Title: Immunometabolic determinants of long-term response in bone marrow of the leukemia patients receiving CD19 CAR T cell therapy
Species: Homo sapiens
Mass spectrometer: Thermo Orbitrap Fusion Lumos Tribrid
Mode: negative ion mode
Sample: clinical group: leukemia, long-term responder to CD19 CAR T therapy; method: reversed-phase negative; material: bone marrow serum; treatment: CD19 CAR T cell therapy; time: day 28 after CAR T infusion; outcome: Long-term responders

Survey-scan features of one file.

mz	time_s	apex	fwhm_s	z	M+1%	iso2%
132.9006	70	6.0e5	8	-	-	-
162.9784	70	5.6e5	4	-	-	-
105.0196	70	4.9e5	4	-	-	-
211.8059	70	4.3e5	8	-	-	-
191.0568	70	4.1e5	4	-	-	-
597.0993	70	3.0e5	4	1	21	70
347.0760	70	2.6e5	4	-	-	-
287.9269	70	2.2e5	3	-	-	-
175.8402	70	2.1e5	10	-	-	-
308.0996	71	4.0e5	6	1	16	-
203.8445	71	3.8e5	19	-	-	-
149.0459	71	3.4e5	5	-	-	-
209.0670	71	2.0e5	4	-	-	-
196.8433	71	3.3e5	3	-	-	-
177.0409	71	2.3e5	5	-	-	-
316.7081	71	2.0e5	8	1	19	80
154.8692	72	3.1e5	12	-	-	-
112.9858	73	9.6e5	4	-	-	-
256.9913	73	2.0e5	3	-	-	-
227.1042	73	7.7e5	3	-	-	-
199.7963	73	2.2e5	7	-	-	-
178.0644	74	2.5e5	2	-	-	-
154.8988	74	2.5e5	17	-	-	-
173.8432	74	2.2e5	9	-	-	-
138.8756	75	2.2e5	12	-	-	-
124.9916	75	3.1e5	2	-	-	-
152.9962	75	2.3e5	3	-	-	-
154.8770	75	2.3e5	8	-	-	-
196.8432	75	2.2e5	2	-	-	-
632.2060	76	7.5e5	3	1	27	7
401.9543	76	4.1e5	5	1	12	31
152.8804	76	3.6e5	7	-	-	-
290.0887	76	3.5e5	3	-	-	-
459.9131	76	2.0e5	3	-	-	-
374.9929	76	1.1e6	6	1	15	6
178.8792	76	9.3e5	11	-	-	-
180.8762	76	6.4e5	10	-	-	-
154.9286	76	5.9e5	17	-	-	-
432.9520	76	5.8e5	5	1	28	38
351.0157	76	5.3e5	9	-	-	-
352.0150	76	4.9e5	9	-	-	-
174.8874	76	4.9e5	9	-	-	-
300.0400	76	4.3e5	4	-	-	-
164.8396	76	3.9e5	9	-	-	-
410.9701	76	3.8e5	6	1	22	46
162.8424	76	3.5e5	5	-	-	-
342.0000	76	2.9e5	8	-	-	-
490.9115	76	2.7e5	6	1	29	60
156.9256	76	2.3e5	16	-	-	-
154.9190	76	2.0e5	18	-	-	-
156.8956	76	2.0e5	23	-	-	-
176.8843	77	2.3e5	9	-	-	-
125.8734	78	9.8e5	17	-	-	-
151.0072	78	2.9e5	4	-	-	-
448.9467	79	9.9e5	9	1	20	42
188.9079	79	9.7e5	6	-	-	-
506.9052	79	4.2e5	6	1	23	73
127.8705	79	7.7e5	18	-	-	-
426.9647	79	7.3e5	9	1	20	40
225.8976	79	7.1e5	5	-	-	-
254.9818	79	3.7e5	3	-	-	-
190.9049	79	3.5e5	6	-	-	-
388.9923	79	2.4e5	10	-	-	-
212.9549	79	2.4e5	3	-	-	-
389.9917	79	2.3e5	10	-	-	-
160.9129	79	2.2e5	6	-	-	-
227.8946	79	2.2e5	5	-	-	-
125.8732	80	1.2e6	9	-	-	-
215.8686	80	1.1e6	7	-	-	-
217.8657	80	6.9e5	7	-	-	-
240.0008	80	3.0e5	5	-	-	-
190.9731	80	2.7e5	3	-	-	-
255.8223	80	9.4e5	3	-	-	-
257.8193	80	9.2e5	3	-	-	-
176.9938	80	3.8e5	6	-	-	-
243.8999	80	3.2e5	2	-	-	-
259.8162	80	3.2e5	3	-	-	-
245.8970	80	2.2e5	2	-	-	-
153.8687	81	7.9e5	2	-	-	-
155.8658	81	5.5e5	2	-	-	-
303.9213	81	4.3e5	13	-	-	-
446.1533	81	3.5e5	3	-	-	-
175.0249	81	3.1e5	3	-	-	-
226.9964	81	3.1e5	2	-	-	-
339.8979	81	2.0e5	9	-	-	-
250.9838	81	7.6e5	4	-	-	-
288.9575	81	6.9e5	4	-	-	-
135.8948	81	4.5e5	4	-	-	-
258.0025	81	4.3e5	5	-	-	-
115.0037	81	3.5e5	4	-	-	-
259.9995	81	3.1e5	5	-	-	-
136.8918	82	1.2e6	4	-	-	-
248.9868	82	1.1e6	4	-	-	-
348.1681	82	8.5e5	3	1	13	-
207.0444	82	4.8e5	3	-	-	-
122.8942	82	4.4e5	9	-	-	-
473.2973	82	4.0e5	2	-	-	-
394.1734	82	3.9e5	3	-	-	-
338.1394	82	3.8e5	3	-	-	-
112.0404	82	3.8e5	3	-	-	-
357.1838	82	3.8e5	3	-	-	-
460.1295	82	3.4e5	3	1	19	-
347.1551	82	3.3e5	3	-	-	-
137.0356	82	2.9e5	2	-	-	-
427.2920	82	2.9e5	2	-	-	-
215.0268	82	2.8e5	3	-	-	-
270.0520	82	2.4e5	4	-	-	-
260.0233	82	2.4e5	3	-	-	-
190.0180	82	2.3e5	3	-	-	-
276.0646	82	2.2e5	4	-	-	-
240.0365	82	2.2e5	4	-	-	-
336.0190	82	2.0e5	4	-	-	-
341.1474	82	2.0e5	3	-	-	-
124.1219	83	8.4e5	3	-	-	-
117.9287	83	7.0e5	14	1	8	-
115.9208	83	5.5e5	7	1	12	-
141.9126	83	4.3e5	3	-	-	-
100.9337	83	3.4e5	8	-	-	-
123.9465	83	3.4e5	3	-	-	-
114.9342	83	2.7e5	15	-	-	-
232.0546	83	2.7e5	4	-	-	-
250.0652	83	2.6e5	5	-	-	-
252.0609	83	2.5e5	5	-	-	-
161.0456	83	2.5e5	95	-	-	-
295.0055	83	2.4e5	12	1	32	-
164.9274	83	2.2e5	11	-	-	-
123.9020	83	2.0e5	3	-	-	-
161.8572	83	2.0e5	7	-	-	-
277.0638	83	2.0e5	4	-	-	-
340.1179	83	3.4e5	3	-	-	-
267.1098	83	2.4e5	3	-	-	-
270.0098	84	6.5e5	3	-	-	-
278.9101	84	6.1e5	3	-	-	-
276.9131	84	6.1e5	3	-	-	-
606.0749	84	5.0e5	4	1	22	-
259.9810	84	4.9e5	3	-	-	-
240.9367	84	3.9e5	3	-	-	-
242.9336	84	2.6e5	3	-	-	-
261.9780	84	2.1e5	3	-	-	-
280.9072	84	2.0e5	3	-	-	-
146.9645	84	2.0e5	5	-	-	-
144.9675	84	5.6e5	4	-	-	-
673.2313	84	4.2e5	3	1	33	-
183.8484	84	3.5e5	3	-	-	-
157.9010	84	3.1e5	3	-	-	-
154.9963	84	2.5e5	5	-	-	-
185.8454	84	2.4e5	3	-	-	-
176.8750	85	3.1e5	5	-	-	-
218.8173	85	1.3e6	4	-	-	-
220.8143	85	1.2e6	4	-	-	-
228.8461	85	4.8e5	5	-	-	-
217.0830	85	4.1e5	3	-	-	-
222.8113	85	4.0e5	4	-	-	-
230.8431	85	3.7e5	4	-	-	-
126.0197	85	2.2e5	5	-	-	-
215.8685	86	1.4e6	4	-	-	-
153.0307	86	1.1e6	2	-	-	-
201.8021	86	1.1e6	5	-	-	-
301.0212	86	7.2e5	2	-	-	-
193.8157	86	6.1e5	4	-	-	-
166.0181	86	4.5e5	4	-	-	-
221.8425	86	3.8e5	4	-	-	-
187.1089	86	3.7e5	3	-	-	-
170.9415	86	3.6e5	5	-	-	-
311.0500	86	3.5e5	2	-	-	-
135.9021	86	3.3e5	12	-	-	-
181.8380	86	3.2e5	4	-	-	-
305.9183	86	2.8e5	13	-	-	-
132.9179	86	2.6e5	13	-	-	-
203.8444	86	2.4e5	4	-	-	-
114.9517	86	2.3e5	8	-	-	-
303.0182	86	2.2e5	2	-	-	-
160.9128	86	2.1e5	5	-	-	-
196.8114	86	2.0e5	4	-	-	-
144.9235	86	2.0e5	9	-	-	-
146.0823	87	1.1e6	3	-	-	-
209.8338	87	1.1e6	4	-	-	-
217.8656	87	9.0e5	4	-	-	-
188.9077	87	8.5e5	4	-	-	-
225.8974	87	7.9e5	4	-	-	-
351.0571	87	6.7e5	4	1	17	-
219.8455	87	5.0e5	4	-	-	-
145.9309	87	3.8e5	6	-	-	-
161.8500	87	3.8e5	4	-	-	-
163.8471	87	3.6e5	4	-	-	-
207.9312	87	3.6e5	5	-	-	-
190.9047	87	3.5e5	5	-	-	-
172.9372	87	3.5e5	5	-	-	-
174.9562	87	3.4e5	8	-	-	-
227.8945	87	2.9e5	4	-	-	-
196.9412	87	2.0e5	5	-	-	-
245.0779	88	7.2e5	2	-	-	-
306.9385	88	5.2e5	5	-	-	-
291.0835	88	3.9e5	2	-	-	-
281.0545	88	3.9e5	2	-	-	-
116.0353	88	3.6e5	2	-	-	-
310.9308	88	3.5e5	2	-	-	-
124.0152	89	1.4e6	2	-	-	-
320.9594	89	1.2e6	2	-	-	-
235.0085	89	1.1e6	3	-	-	-
432.9536	89	1.0e6	2	-	-	-
414.9901	89	6.6e5	2	-	-	-
311.9437	89	6.2e5	2	-	-	-
423.9380	89	6.1e5	2	-	-	-
379.0132	89	5.4e5	4	-	-	-
166.0139	89	4.7e5	4	-	-	-
327.8629	89	4.1e5	3	-	-	-
416.9855	89	3.8e5	2	-	-	-
538.1653	89	3.7e5	2	-	-	-
459.9149	89	3.7e5	2	-	-	-
329.8601	89	3.7e5	3	-	-	-
434.9506	89	3.6e5	4	-	-	-
292.8937	89	2.1e5	2	-	-	-
425.0194	89	2.1e5	2	-	-	-
525.0597	89	1.2e6	2	-	-	-
264.9884	89	1.0e6	3	-	-	-
555.9891	89	8.0e5	2	-	-	-
556.9960	89	7.5e5	2	-	-	-
373.0052	89	6.2e5	2	-	-	-
737.0524	89	6.1e5	2	-	-	-
424.9455	89	5.4e5	2	-	-	-
456.9571	89	5.3e5	2	1	24	-
537.0342	89	4.1e5	3	-	-	-
563.0106	89	3.6e5	2	-	-	-
434.9742	89	3.2e5	2	-	-	-
165.0059	89	3.1e5	5	-	-	-
426.9442	89	2.8e5	2	-	-	-
264.9518	89	2.8e5	3	-	-	-
101.0242	89	2.5e5	2	-	-	-
355.9700	89	2.2e5	2	-	-	-
178.2956	89	2.0e5	3	-	-	-
257.0163	89	2.0e5	3	-	-	-
313.0428	90	1.4e6	2	-	-	-
124.1219	90	1.3e6	2	-	-	-
454.2034	90	1.3e6	2	-	-	-
389.0059	90	9.1e5	2	-	-	-
373.0263	90	7.9e5	3	-	-	-
390.0052	90	7.3e5	4	-	-	-
476.1852	90	7.0e5	2	-	-	-
318.9800	90	6.4e5	2	-	-	-
174.0407	90	6.4e5	2	-	-	-
119.0350	90	6.3e5	3	-	-	-
420.1233	90	5.7e5	2	-	-	-
384.9324	90	5.5e5	2	-	-	-
499.9746	90	5.4e5	2	-	-	-
248.9357	90	5.3e5	3	-	-	-
286.9705	90	4.1e5	4	-	-	-
381.9329	90	3.5e5	2	-	-	-
561.1799	90	3.4e5	2	-	-	-
403.9558	90	3.1e5	2	-	-	-
419.0023	90	2.6e5	2	-	-	-
196.1430	90	2.6e5	2	-	-	-
278.1245	90	2.5e5	2	-	-	-
254.9817	90	2.5e5	5	-	-	-
116.0717	90	2.2e5	4	-	-	-
412.9833	90	1.2e6	2	1	17	-
421.9784	90	6.1e5	2	-	-	-
372.0238	90	5.8e5	2	-	-	-
503.0151	90	5.3e5	2	1	24	-
345.9410	90	5.0e5	3	-	-	-
197.0680	90	3.4e5	4	-	-	-
524.9970	90	3.3e5	2	-	-	-
234.9147	90	2.9e5	4	-	-	-
368.9943	90	2.6e5	2	-	-	-
406.9964	90	2.5e5	4	-	-	-
269.8791	90	2.5e5	3	-	-	-
287.9574	90	2.4e5	3	-	-	-
398.1888	90	2.3e5	2	-	-	-
173.9625	90	2.3e5	3	-	-	-
341.0053	90	2.2e5	2	-	-	-
228.9160	90	2.0e5	4	-	-	-
269.0878	91	5.1e5	4	1	12	-
311.0095	91	5.1e5	3	-	-	-
312.0087	91	5.0e5	3	-	-	-
229.9723	91	4.4e5	3	-	-	-
187.0420	91	4.4e5	2	-	-	-
240.9836	91	4.0e5	4	-	-	-
155.9521	91	3.5e5	3	-	-	-
267.9821	91	3.5e5	4	-	-	-
187.9778	91	3.3e5	3	-	-	-
266.9830	91	3.3e5	4	-	-	-
123.9465	91	3.1e5	6	-	-	-
188.9495	91	2.8e5	5	-	-	-
455.9483	91	2.6e5	5	-	-	-
257.0280	91	2.4e5	4	-	-	-
133.0507	91	2.2e5	3	-	-	-
386.8438	91	2.0e5	3	-	-	-
157.8631	91	1.4e6	3	-	-	-
125.8732	91	1.1e6	2	-	-	-
159.8602	91	9.3e5	4	-	-	-
127.8703	91	6.8e5	4	-	-	-
203.0142	91	6.1e5	4	-	-	-
147.0299	91	6.0e5	4	-	-	-
148.9802	91	5.8e5	4	-	-	-
259.8162	91	5.2e5	9	-	-	-
263.0085	91	4.9e5	4	-	-	-
343.9815	91	4.3e5	3	-	-	-
392.9454	91	3.4e5	3	-	-	-
171.9469	91	3.1e5	4	-	-	-
318.9610	91	3.1e5	5	-	-	-
332.9915	91	2.8e5	4	-	-	-
402.9743	91	2.6e5	3	-	-	-
333.9908	91	2.6e5	3	-	-	-
232.9756	91	2.6e5	4	-	-	-
217.8834	91	2.6e5	3	-	-	-
307.0350	91	2.3e5	2	-	-	-
348.1021	91	2.3e5	4	-	-	-
169.8993	91	2.2e5	3	-	-	-
162.8392	92	9.3e5	4	-	-	-
160.8422	92	9.1e5	4	-	-	-
258.9495	92	8.9e5	4	-	-	-
178.9205	92	3.5e5	4	-	-	-
260.9464	92	3.1e5	4	-	-	-
223.9181	92	3.0e5	4	-	-	-
196.9570	93	1.0e6	5	-	-	-
114.0272	93	5.1e5	2	-	-	-
233.9469	93	4.4e5	5	-	-	-
151.0071	93	3.9e5	4	-	-	-
218.9823	93	2.1e5	5	-	-	-
307.0588	93	7.1e5	4	1	9	-
359.9701	93	5.9e5	3	1	13	-
385.0553	93	5.1e5	3	-	-	-
337.9881	93	3.7e5	4	-	-	-
112.0144	93	3.5e5	2	-	-	-
270.9585	93	3.5e5	8	-	-	-
441.0074	93	3.4e5	2	1	37	-
122.8942	93	3.0e5	9	-	-	-
329.0406	93	2.7e5	3	-	-	-
186.9285	93	2.5e5	5	-	-	-
396.9809	93	2.3e5	4	-	-	-
326.9979	93	2.1e5	3	-	-	-
253.0035	94	7.4e5	7	-	-	-
274.9854	94	5.3e5	7	-	-	-
324.9683	94	5.1e5	6	-	-	-
319.9099	94	5.1e5	6	-	-	-
285.9301	94	4.3e5	6	-	-	-
285.0142	94	4.2e5	6	-	-	-
457.0432	94	3.5e5	5	1	17	-
321.9070	94	3.0e5	5	-	-	-
487.9726	94	2.7e5	6	-	-	-
255.0006	94	2.4e5	7	-	-	-
303.0336	94	2.1e5	5	-	-	-
355.9450	94	2.1e5	4	-	-	-
435.0612	94	1.1e6	5	1	17	6
465.9907	94	9.8e5	5	1	25	6
456.9960	94	8.7e5	5	1	21	7
188.9802	94	7.7e5	6	-	-	-
112.0151	94	5.8e5	5	-	-	-
349.9886	94	5.5e5	5	-	-	-
316.9522	94	3.8e5	6	1	13	-
314.9944	94	3.7e5	6	-	-	-
176.0281	94	2.8e5	6	-	-	-
191.0281	94	2.8e5	7	-	-	-
345.9636	94	2.4e5	5	-	-	-
151.0551	94	2.2e5	7	-	-	-
249.9721	94	2.1e5	7	-	-	-
132.0382	94	2.0e5	6	-	-	-
412.0731	94	2.0e5	5	-	-	-
134.8947	95	1.2e6	7	-	-	-
431.0361	95	1.1e6	5	1	14	-
452.9710	95	9.3e5	5	1	17	7
217.0268	95	5.1e5	6	-	-	-
177.0344	95	5.0e5	6	-	-	-
115.9207	95	4.1e5	8	-	-	-
136.8918	95	4.0e5	7	-	-	-
294.9699	95	3.8e5	6	-	-	-
453.0181	95	3.4e5	5	-	-	-
191.0302	95	2.7e5	5	-	-	-
483.9476	95	2.7e5	5	-	-	-
627.0884	95	2.6e5	5	1	24	-
631.1137	95	2.1e5	4	-	-	-
679.9998	95	2.0e5	5	-	-	-
462.9704	95	2.0e5	5	-	-	-
658.0181	95	2.0e5	4	-	-	-
330.9726	96	6.5e5	6	1	15	-
195.0340	96	5.0e5	7	-	-	-
428.9936	96	2.3e5	5	-	-	-
405.0290	97	1.3e6	5	1	15	-
256.9721	97	1.0e6	6	1	8	8
461.9657	97	9.5e5	5	-	-	-
435.9586	97	7.0e5	5	1	17	-
426.9638	97	6.2e5	5	1	16	-
173.0092	97	5.6e5	6	-	-	-
410.0577	97	5.4e5	5	-	-	-
195.0361	97	4.6e5	6	-	-	-
184.9549	97	3.9e5	6	-	-	-
305.0183	97	3.4e5	2	-	-	-
448.9456	97	3.4e5	5	-	-	-
427.0111	97	3.3e5	5	-	-	-
248.9785	97	3.2e5	7	-	-	-
457.9407	97	3.1e5	5	1	20	-
369.0602	97	2.9e5	2	-	-	-
263.0323	97	2.9e5	6	-	-	-
203.9665	97	2.6e5	7	-	-	-
310.9692	97	2.2e5	6	-	-	-
483.9002	97	2.1e5	5	1	24	-
290.9450	97	2.0e5	5	-	-	-
250.9517	97	2.0e5	3	-	-	-
289.9369	97	1.3e6	6	-	-	-
216.0336	97	1.0e6	3	-	-	-
